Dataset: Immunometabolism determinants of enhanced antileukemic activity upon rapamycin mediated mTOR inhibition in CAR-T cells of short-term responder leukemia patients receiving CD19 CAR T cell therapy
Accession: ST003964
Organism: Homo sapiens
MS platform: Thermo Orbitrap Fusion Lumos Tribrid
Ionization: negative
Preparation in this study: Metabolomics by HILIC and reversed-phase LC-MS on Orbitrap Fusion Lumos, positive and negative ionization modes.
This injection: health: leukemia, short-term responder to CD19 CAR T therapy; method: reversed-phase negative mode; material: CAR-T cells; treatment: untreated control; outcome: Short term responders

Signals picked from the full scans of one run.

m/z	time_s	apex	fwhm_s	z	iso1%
113.9262	957	4.0e5	58	-	-
255.0261	957	3.4e5	70	-	-
593.0253	957	2.7e5	5	-	-
639.0287	957	2.7e5	18	-	-
127.0012	958	4.0e5	74	-	-
627.0293	958	3.1e5	47	-	-
605.0268	958	2.6e5	6	-	-
130.9290	958	2.5e5	40	-	-
378.9835	958	2.2e5	7	-	-
142.9290	958	5.8e5	52	-	-
191.0136	958	3.3e5	75	-	-
547.0583	958	2.9e5	41	-	-
117.9190	958	2.3e5	29	-	-
133.9236	959	5.9e5	59	-	-
146.9219	959	3.6e5	41	-	-
102.9320	959	2.7e5	48	-	-
635.0161	959	2.6e5	18	-	-
575.0534	959	2.4e5	6	-	-
537.0382	959	2.3e5	5	-	-
439.0400	959	2.2e5	3	-	-
455.0343	959	2.0e5	5	-	-
527.0343	960	5.0e5	103	-	-
541.0127	960	4.7e5	75	-	-
355.1582	960	4.2e5	3	-	-
715.0378	960	3.3e5	70	-	-
465.0547	960	3.2e5	98	-	-
571.0408	960	3.0e5	25	-	-
128.9285	960	2.8e5	23	-	-
525.0372	960	2.6e5	43	-	-
625.0127	960	2.5e5	11	-	-
541.0506	960	2.4e5	17	-	-
287.0323	960	2.4e5	5	-	-
553.0317	960	2.1e5	8	-	-
305.0230	960	5.3e5	97	-	-
136.8917	960	3.4e5	20	-	-
331.0203	960	3.2e5	98	-	-
589.0126	960	2.8e5	6	-	-
609.0176	960	2.5e5	16	-	-
591.0094	960	2.5e5	9	-	-
243.0060	960	2.3e5	70	-	-
